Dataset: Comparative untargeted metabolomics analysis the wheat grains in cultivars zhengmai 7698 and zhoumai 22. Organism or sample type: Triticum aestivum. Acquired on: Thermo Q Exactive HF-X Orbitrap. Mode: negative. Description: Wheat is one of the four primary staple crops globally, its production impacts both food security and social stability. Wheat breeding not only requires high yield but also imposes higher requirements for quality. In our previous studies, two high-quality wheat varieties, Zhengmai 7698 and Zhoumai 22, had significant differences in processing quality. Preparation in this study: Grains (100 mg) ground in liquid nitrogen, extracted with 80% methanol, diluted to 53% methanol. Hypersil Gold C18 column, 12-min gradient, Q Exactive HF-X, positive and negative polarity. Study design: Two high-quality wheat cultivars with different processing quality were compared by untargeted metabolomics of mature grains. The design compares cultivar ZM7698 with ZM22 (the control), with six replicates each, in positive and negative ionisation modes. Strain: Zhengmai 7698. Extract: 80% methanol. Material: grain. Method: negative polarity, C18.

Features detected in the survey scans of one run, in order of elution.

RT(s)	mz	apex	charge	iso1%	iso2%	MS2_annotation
79	421.0752	2.0e7	1	13	-
79	583.1280	1.4e7	1	22	-
79	168.9803	1.3e7	-	-	-
79	225.0611	1.1e7	-	-	-
79	355.0880	8.4e6	1	16	-
80	195.0503	3.5e8	1	7	1
80	146.0448	3.1e8	1	6	1
80	168.0327	1.3e8	1	4	4
80	209.0297	1.1e8	1	7	1	Mucic acid, C6H10O8 [M-H]-
80	181.0709	9.0e7	1	7	-
80	187.0371	4.2e7	1	5	38
80	128.0341	3.4e7	1	4	-
80	207.0504	2.4e7	1	8	-
80	302.1009	2.1e7	1	8	-
80	218.0255	1.3e7	-	-	-
80	193.0347	1.2e7	-	-	-
80	152.0473	1.2e7	-	-	-
80	165.0395	6.2e8	1	6	1
80	239.0769	1.3e8	1	8	2
80	439.0857	5.7e7	1	13	3
80	451.1223	3.8e7	1	18	30
80	357.1037	1.8e7	1	16	-
80	606.0743	1.5e7	1	17	-
80	197.0659	1.3e7	-	-	-
80	634.1885	1.2e7	1	22	-
80	613.0709	1.1e7	-	-	-
80	237.0612	1.0e7	-	-	-	C8H13O8-
80	227.0768	9.3e6	-	-	-	C7H15O8-
80	223.0454	6.6e7	1	8	2	C7H11O8-
80	157.0357	3.2e7	-	-	-
80	488.1618	2.9e7	1	18	-
80	151.0601	2.7e7	-	-	-
80	135.0287	2.5e7	1	6	-
80	796.2415	1.3e7	-	-	-
80	415.1456	9.9e6	1	17	-
80	162.0762	9.3e6	-	-	-
80	474.1463	8.9e6	-	-	-
81	377.0855	1.3e9	1	14	32
81	539.1384	1.1e9	1	21	34
81	701.1912	8.5e7	1	28	-
81	507.1562	3.0e7	1	17	-
81	650.2150	2.3e7	1	26	-
81	404.1042	2.2e7	1	13	-
81	473.1623	1.7e7	1	18	-
81	115.0023	1.5e7	-	-	-
81	635.2156	1.2e7	-	-	-
82	661.2059	9.3e6	1	35	-
82	663.1729	8.7e6	-	-	-
82	669.2098	8.7e6	1	31	-
83	267.0720	9.3e7	1	10	2
83	179.0552	3.8e7	-	-	-
83	377.0568	9.8e6	-	-	-
83	209.0660	1.5e8	1	7	2	C7H13O7-
83	1043.3072	3.7e7	1	39	48
83	609.1885	3.4e7	1	26	-
83	661.1753	2.4e7	-	-	-
83	719.2018	2.1e7	1	27	33
83	173.0082	2.0e7	-	-	-
83	881.2545	1.8e7	1	33	41
83	533.1721	9.3e6	1	21	-
83	191.0190	7.8e8	1	7	1
83	133.0131	6.7e8	1	5	1
83	475.1301	6.0e7	1	17	-
83	111.0075	4.7e7	1	8	-
83	115.0024	4.5e7	1	4	-
83	771.2411	4.4e7	1	32	10
83	703.1892	3.3e7	1	28	-
83	713.2354	2.4e7	1	28	10
83	891.2836	2.1e7	1	34	-
83	281.0876	2.1e7	1	13	-
83	685.2304	1.9e7	1	21	-
83	129.0181	1.7e7	-	-	-
83	236.0772	1.4e7	-	-	-	C8H14NO7-
83	149.0444	1.2e7	-	-	-
83	147.0288	1.1e7	-	-	-
83	205.0347	1.0e7	-	-	-
84	503.1617	1.5e9	1	21	5
84	341.1086	1.4e9	1	14	-
84	549.1671	9.1e8	1	22	5
84	387.1142	7.4e8	1	15	3
84	711.2202	8.0e7	1	30	-
84	346.0554	1.9e7	1	14	-
84	1053.3358	1.9e7	1	43	14
84	729.2318	1.6e7	1	30	9
84	445.1196	1.5e7	1	17	-
84	989.3199	1.5e7	1	43	18
84	1129.3665	1.3e7	1	50	18
84	221.0659	1.1e7	-	-	-
84	307.0801	8.9e6	1	18	-
85	1007.3305	3.4e8	1	40	14
85	665.2147	1.7e8	1	27	9
85	625.1984	8.0e7	1	29	9
85	1169.3829	6.4e7	1	43	19
85	111.9258	1.1e7	-	-	-
85	607.1713	9.9e6	1	27	-
85	603.1779	9.8e6	1	29	-
85	461.1510	9.7e6	1	24	17
85	272.0887	9.6e6	-	-	-	C10H14N3O6-
85	337.0777	8.4e6	1	18	-
85	845.2780	2.5e8	1	35	13
85	683.2252	2.3e8	1	28	-
85	637.1833	4.8e7	-	-	-
85	827.2677	2.2e7	1	34	14
85	671.2044	1.8e7	-	-	-
86	632.2043	1.3e7	1	23	-
86	1151.3724	1.2e7	1	40	-
86	566.1572	1.2e7	-	-	-
86	429.1247	1.1e7	1	16	-
86	1331.4341	9.5e6	1	53	26
86	655.2091	9.5e6	-	-	-
86	470.1510	9.4e6	1	21	-
86	306.0763	8.3e7	-	-	-
86	343.1133	4.0e7	1	12	-
87	591.1777	9.8e6	-	-	-
87	323.0284	8.6e6	-	-	-
88	503.2053	1.0e7	-	-	-
88	341.1331	9.1e6	-	-	-
89	121.0282	1.5e7	-	-	-
89	638.1867	1.3e7	-	-	-
89	503.1967	8.5e6	-	-	-
90	111.0075	2.2e7	-	-	-
90	134.0170	1.8e7	-	-	-
91	601.1370	5.8e7	1	24	-
92	593.1937	1.1e7	1	21	-
93	431.1404	1.3e7	1	19	-
94	659.1656	1.2e7	-	-	-
96	571.1493	1.2e7	1	24	7
100	617.1548	1.4e7	1	24	-
104	289.0177	8.4e6	1	9	-
108	346.0557	2.5e7	1	10	2
112	115.0025	1.1e7	-	-	-
113	665.2152	4.3e7	1	27	8
113	112.9844	1.4e7	-	-	-
113	711.2207	2.8e7	1	28	9
116	115.0025	1.5e7	-	-	-
119	147.0289	9.7e6	-	-	-
120	133.0132	1.3e7	-	-	-
121	306.0766	1.7e8	1	11	4
121	328.0585	3.3e7	1	10	4
121	272.0889	1.0e7	1	10	2	C10H14N3O6-
123	111.0076	1.1e7	-	-	-
125	147.0289	1.1e7	-	-	-
126	112.9845	1.5e7	-	-	-
127	147.0289	1.2e7	1	6	-
132	112.9845	1.5e7	-	-	-
134	129.0182	8.6e6	-	-	-
134	191.0190	4.4e8	1	7	1
134	111.0076	2.8e7	1	6	1
134	405.0287	1.2e7	1	13	4
136	129.0183	8.9e6	1	6	-
137	173.0084	1.5e7	1	7	1	Aconitic acid, C6H6O6 [M-H]-
143	128.0343	2.4e7	1	6	1
145	112.9847	1.4e7	-	-	-
148	115.0026	1.2e7	-	-	-
148	121.0284	2.0e7	-	-	-
148	243.0622	1.4e7	1	10	-
149	112.9846	1.3e7	-	-	-
152	115.0026	1.4e7	-	-	-
155	115.0026	1.6e7	1	5	2
165	117.0182	2.4e7	-	-	-
166	121.0284	2.0e7	-	-	-
167	142.0500	1.0e7	-	-	-
169	142.0500	1.1e7	1	7	-
170	117.0182	2.8e7	1	5	-
173	121.0284	2.1e7	-	-	-
177	112.9845	1.5e7	-	-	-
182	121.0284	2.1e7	-	-	-
191	112.9845	1.5e7	-	-	-
196	121.0284	2.1e7	-	-	-
196	112.9845	1.5e7	-	-	-
209	112.9845	1.5e7	-	-	-
209	134.0462	8.9e6	-	-	-
211	134.0462	9.8e6	1	6	-
215	121.0284	2.1e7	-	-	-
216	112.9845	1.5e7	-	-	-
221	112.9845	1.5e7	-	-	-
222	121.0284	2.1e7	-	-	-
223	121.0284	2.0e7	-	-	-
224	112.9845	1.5e7	-	-	-
227	112.9845	1.5e7	-	-	-
232	112.9845	1.5e7	-	-	-
234	121.0284	2.1e7	-	-	-
234	112.9845	1.5e7	-	-	-
236	112.9845	1.5e7	-	-	-
243	112.9845	1.5e7	-	-	-
248	112.9845	1.6e7	-	-	-
249	112.9845	1.5e7	-	-	-
253	121.0284	2.1e7	-	-	-
255	112.9845	1.6e7	-	-	-
257	112.9845	1.7e7	-	-	-
261	112.9845	1.7e7	-	-	-
265	121.0284	2.0e7	-	-	-
268	112.9845	1.8e7	-	-	-
275	112.9845	2.0e7	-	-	-
277	266.0896	1.1e7	1	10	-
281	595.1887	2.6e7	1	26	6
284	144.0445	1.3e7	1	8	-
285	625.1991	7.6e8	1	28	7
285	671.2046	2.2e8	1	29	8
285	693.1863	9.1e7	1	29	8
